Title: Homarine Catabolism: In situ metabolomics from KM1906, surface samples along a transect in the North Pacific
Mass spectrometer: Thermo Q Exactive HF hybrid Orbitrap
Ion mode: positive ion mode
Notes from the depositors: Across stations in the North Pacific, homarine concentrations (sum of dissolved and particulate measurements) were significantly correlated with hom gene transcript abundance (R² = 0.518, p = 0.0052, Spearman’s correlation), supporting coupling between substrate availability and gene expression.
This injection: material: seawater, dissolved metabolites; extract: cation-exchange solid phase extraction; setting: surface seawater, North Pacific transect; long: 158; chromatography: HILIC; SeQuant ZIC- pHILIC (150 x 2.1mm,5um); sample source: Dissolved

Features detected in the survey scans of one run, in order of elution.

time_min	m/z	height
12.98	322.867	1.9e4
12.98	202.180	1.8e4
13.01	120.973	6.0e4
13.02	151.112	1.9e4
13.04	360.181	1.7e4
13.04	440.907	1.6e4
13.05	315.921	4.7e4
13.05	123.056	3.5e4
13.05	86.097	2.7e4
13.05	304.937	2.6e4
13.05	97.051	2.5e4
13.05	148.112	2.0e4
13.05	218.896	1.9e4
13.05	107.061	1.9e4
13.05	127.087	1.7e4
13.05	135.067	1.7e4
13.05	186.186	1.6e4
13.07	96.056	6.0e4
13.07	120.056	5.0e4
13.07	85.052	4.6e4
13.07	69.045	4.4e4
13.07	198.950	2.4e4
13.07	108.081	1.8e4
13.07	106.066	1.8e4
13.07	334.090	1.7e4
13.07	313.984	1.6e4
13.07	130.958	1.5e4
13.08	96.045	5.9e4
13.08	274.910	3.8e4
13.08	70.041	2.2e4
13.08	333.056	2.1e4
13.08	357.880	1.6e4
13.10	163.033	2.1e4
13.10	110.061	1.7e4
13.10	404.859	1.6e4
13.12	99.067	1.7e4
13.12	153.077	1.6e4
13.13	202.934	2.9e4
13.13	314.887	2.5e4
13.15	358.878	1.7e4
13.15	100.040	1.6e4
13.15	170.154	1.6e4
13.16	316.955	2.2e4
13.16	482.837	1.9e4
13.18	402.885	3.6e4
13.18	420.332	1.7e4
13.19	296.918	2.9e4
13.19	308.886	2.0e4
13.19	178.993	2.0e4
13.19	193.095	1.6e4
13.21	198.185	1.9e4
13.21	318.899	1.8e4
13.21	212.986	1.8e4
13.21	357.099	1.6e4
13.21	249.185	1.6e4
13.21	98.061	1.6e4
13.21	229.200	1.6e4
13.23	338.870	2.2e4
13.23	227.551	1.9e4
13.23	133.134	1.8e4
13.23	139.050	1.6e4
13.23	147.081	1.5e4
13.24	268.894	6.4e4
13.24	191.128	1.9e4
13.24	143.011	1.8e4
13.24	261.144	1.8e4
13.26	398.914	2.0e4
13.26	142.996	1.6e4
13.27	280.900	3.1e4
13.30	300.885	7.4e4
13.34	187.083	1.9e4
13.34	95.019	1.6e4
13.35	122.007	7.5e4
13.35	474.894	5.9e4
13.35	304.900	2.8e4
13.35	186.197	1.7e4
13.37	397.916	3.4e4
13.37	479.864	2.1e4
13.37	440.907	1.9e4
13.40	374.904	2.1e4
13.40	140.082	1.7e4
13.41	191.988	2.5e4
13.43	136.950	5.5e4
13.43	452.881	3.2e4
13.45	141.051	6.5e4
13.45	300.928	1.7e4
13.46	395.920	3.2e4
13.46	77.039	2.9e4
13.48	184.920	1.9e4
13.49	260.981	2.0e4
13.49	216.160	1.6e4
13.51	212.936	2.0e4
13.51	473.898	1.7e4
13.52	128.082	1.8e4
13.56	244.947	2.1e4
13.56	128.107	1.5e4
13.57	171.102	1.6e4
13.59	200.983	5.1e4
13.59	222.965	3.9e4
13.59	226.937	2.4e4
13.59	323.910	1.6e4
13.60	277.098	2.3e4
13.60	218.009	2.1e4
13.60	195.975	1.6e4
13.62	172.097	2.0e4
13.65	469.939	3.2e4
13.65	398.914	1.8e4
13.65	476.892	1.6e4
13.67	78.956	5.0e4
13.67	268.947	1.7e4
13.67	383.877	1.6e4
13.70	552.872	2.0e4
13.71	391.961	7.2e4
13.71	382.877	4.5e4
13.71	390.965	2.5e4
13.71	344.893	2.2e4
13.71	242.908	2.1e4
13.71	258.917	1.7e4
13.73	142.948	6.1e4
13.73	418.896	1.5e4
13.76	218.985	1.6e4
13.78	322.910	7.6e4
13.78	480.861	1.8e4
13.78	358.202	1.7e4
13.79	422.870	4.2e4
13.79	357.099	2.0e4
13.81	164.930	4.8e4
13.81	351.938	2.0e4
13.82	399.891	5.1e4
13.82	457.880	2.9e4
13.84	217.950	1.9e4
13.84	155.118	1.7e4
13.84	92.071	1.6e4
13.85	502.881	1.8e4
13.85	418.894	1.6e4
13.85	329.280	1.6e4
13.87	141.051	7.4e4
13.87	220.926	5.8e4
13.87	136.950	4.6e4
13.87	130.958	1.8e4
13.87	172.097	1.6e4
13.87	230.175	1.6e4
13.87	134.064	1.6e4
13.89	392.961	2.3e4
13.90	375.938	3.2e4
13.90	224.022	2.2e4
13.92	478.866	4.7e4
13.92	186.912	1.8e4
13.93	97.065	1.7e4
13.95	124.041	3.5e4
13.96	246.005	2.4e4
13.96	88.088	1.7e4
13.98	95.019	1.8e4
14.00	364.935	3.0e4
14.01	194.988	2.5e4
14.03	414.930	2.1e4
14.04	286.958	5.5e4
14.04	387.939	4.6e4
14.04	362.994	3.5e4
14.04	420.930	1.8e4
14.04	89.060	1.7e4
14.04	323.001	1.6e4
14.06	364.028	7.2e4
14.06	308.939	6.3e4
14.06	270.041	5.4e4
14.06	602.882	3.3e4
14.06	330.947	2.3e4
14.06	329.018	2.0e4
14.06	366.925	1.6e4
14.07	470.941	9.9e4
14.07	309.973	5.9e4
14.07	321.967	5.2e4
14.07	524.905	3.6e4
14.07	448.959	2.7e4
14.07	313.984	2.3e4
14.07	305.990	2.1e4
14.07	444.004	1.7e4
14.07	315.301	1.7e4
14.07	442.913	1.5e4
14.09	318.939	4.2e4
14.09	465.986	3.5e4
14.09	127.087	1.8e4
14.09	371.961	1.6e4
14.11	348.050	2.4e4
14.12	542.915	3.4e4
14.12	284.921	1.8e4
14.12	195.122	1.7e4
14.14	262.939	3.1e4
14.17	642.875	1.7e4
14.17	156.077	1.6e4
14.18	456.884	2.1e4
14.18	462.147	1.6e4
14.22	232.985	1.7e4
14.22	100.025	1.7e4
14.25	244.933	2.7e4
14.26	230.917	2.1e4
14.26	329.280	1.6e4
14.29	134.967	6.6e4
14.29	156.949	6.1e4
14.31	520.838	1.8e4
14.31	576.833	1.6e4
14.31	231.951	1.6e4
14.31	222.912	1.6e4
14.33	196.941	2.2e4
14.33	117.139	1.7e4
14.33	338.886	1.6e4
14.33	108.045	1.6e4
14.34	240.957	9.0e4
14.34	204.913	7.6e4
14.34	97.040	6.4e4
14.34	239.923	6.3e4
14.34	85.052	5.9e4
14.34	96.056	5.8e4
14.34	120.056	4.5e4
14.34	69.045	4.1e4
14.34	129.077	4.1e4
14.34	180.895	4.1e4
14.34	159.023	3.6e4
14.34	420.878	3.4e4
14.34	137.057	3.2e4
14.34	70.041	2.9e4
14.34	276.898	2.8e4
14.34	113.046	2.4e4
14.34	166.917	2.1e4
14.34	66.035	2.1e4
14.34	618.805	2.0e4
14.34	108.081	1.9e4
14.34	360.868	1.7e4
14.34	369.135	1.7e4
14.36	284.870	9.3e4
14.36	224.979	4.3e4
14.36	498.856	4.1e4
14.36	184.949	3.8e4
14.36	85.077	3.5e4
14.36	378.905	3.5e4
14.36	223.945	3.3e4
14.36	306.852	3.0e4
14.36	342.901	2.4e4
14.36	238.889	2.3e4
14.36	205.947	2.0e4
14.36	97.065	1.9e4
14.36	318.893	1.8e4
14.36	281.983	1.6e4
14.37	244.024	5.2e4
14.37	297.898	4.5e4
14.37	319.880	3.3e4
14.37	404.820	3.2e4
14.37	520.356	3.0e4
14.37	300.929	2.6e4
14.37	199.930	2.5e4
14.37	341.862	2.0e4
14.37	198.896	1.9e4
14.37	373.950	1.9e4
14.37	303.902	1.7e4
14.37	102.034	1.7e4
14.37	144.081	1.6e4
14.39	166.015	6.4e4
14.39	285.964	6.2e4
14.39	338.924	5.5e4
14.39	278.862	4.8e4
14.39	264.884	4.5e4
14.39	405.913	3.3e4
14.39	303.915	2.6e4
14.39	460.815	2.4e4
14.40	377.882	5.3e4
14.40	417.847	4.1e4
14.40	497.832	3.2e4
14.40	612.826	2.6e4
14.40	401.870	2.2e4
14.40	322.947	2.1e4
14.40	335.910	2.0e4
14.40	491.815	1.8e4
14.40	106.066	1.8e4
14.40	354.051	1.7e4
14.40	140.107	1.7e4
14.40	125.096	1.6e4
14.42	372.927	8.7e4
14.42	492.877	4.1e4
14.42	412.892	3.1e4
14.42	134.064	1.8e4
14.42	727.820	1.7e4
14.42	125.082	1.7e4
14.42	330.954	1.7e4
14.42	256.166	1.6e4
14.43	487.921	7.3e4
14.43	602.915	7.2e4
14.43	486.860	3.9e4
14.43	607.870	3.8e4
14.43	254.973	3.2e4
14.43	161.059	2.1e4
14.43	721.803	2.1e4
14.43	281.009	2.0e4
14.43	295.918	1.9e4
14.43	606.809	1.9e4
14.43	115.076	1.7e4
14.43	89.060	1.6e4
14.45	235.951	7.2e4
14.45	176.962	2.6e4
14.45	450.905	1.9e4
14.47	832.903	2.7e4
14.47	604.911	2.3e4
14.47	213.078	2.0e4
14.47	115.051	1.7e4
14.47	143.107	1.5e4
14.50	599.956	3.4e4
14.51	829.944	2.9e4
14.51	251.985	2.3e4
14.51	651.500	2.1e4
14.51	771.449	1.7e4
14.51	356.280	1.6e4
14.51	188.128	1.6e4
14.53	652.979	3.3e4
14.53	823.991	3.0e4
14.53	595.482	2.5e4
14.53	411.057	2.1e4
14.53	127.112	1.6e4
14.54	135.024	4.0e4
14.54	575.978	3.2e4
14.54	116.053	1.6e4
14.56	223.977	6.9e4
14.56	481.904	5.3e4
14.56	767.972	4.2e4
14.56	765.496	3.9e4
14.56	766.494	3.4e4
14.56	365.012	3.1e4
14.56	212.212	2.7e4
14.56	711.475	2.4e4
14.56	210.197	2.3e4
14.56	340.349	1.9e4
14.56	826.886	1.7e4
14.57	250.018	5.1e4
14.57	480.006	4.0e4
14.57	714.951	3.7e4
14.57	824.990	3.4e4
14.57	650.501	2.7e4
14.57	770.450	1.9e4
14.57	265.178	1.9e4
14.57	241.004	1.8e4
14.57	670.982	1.7e4
14.59	822.992	7.4e4
14.59	711.892	3.1e4
14.59	166.050	1.9e4
14.59	178.123	1.6e4
14.59	440.994	1.6e4
14.61	827.947	6.4e4
14.61	825.470	3.0e4
14.61	710.476	3.0e4
14.61	768.971	2.4e4
14.61	139.979	2.0e4
14.62	369.967	1.9e4
14.64	596.898	4.2e4
14.64	675.937	2.5e4
14.64	407.936	2.4e4
14.64	484.962	2.3e4
14.64	716.847	2.2e4
14.64	350.944	2.0e4
14.64	284.295	1.9e4
14.64	719.906	1.9e4
14.66	251.991	7.1e4
14.66	717.909	6.0e4
14.66	465.926	2.5e4
14.66	445.949	2.2e4
14.66	450.888	2.0e4
14.66	211.005	1.7e4
14.66	183.102	1.7e4
14.67	601.853	3.2e4
14.69	179.010	5.8e4
14.69	366.910	4.9e4
14.69	77.039	3.4e4
14.69	470.882	2.3e4
14.69	100.040	1.8e4
14.71	292.942	5.5e4
14.71	333.969	3.5e4
14.71	722.864	2.9e4
14.71	401.870	2.3e4
14.71	261.943	2.0e4
14.71	491.815	1.9e4
14.71	727.819	1.7e4
14.71	475.836	1.6e4
14.72	240.906	8.7e4
14.72	285.964	7.5e4
14.72	377.882	7.0e4
14.72	166.015	5.8e4
14.72	338.924	5.7e4
14.72	278.862	4.9e4
14.72	492.876	4.8e4
14.72	297.898	4.7e4
14.72	417.847	4.3e4
14.72	371.865	3.3e4
14.72	412.892	3.3e4
14.72	405.914	3.1e4
14.72	497.832	3.0e4
14.72	281.009	2.7e4
14.72	612.825	2.5e4
14.72	450.904	2.5e4
14.72	303.915	2.3e4
14.72	322.947	2.0e4
14.72	259.929	2.0e4
14.72	606.808	2.0e4
14.72	241.060	1.9e4
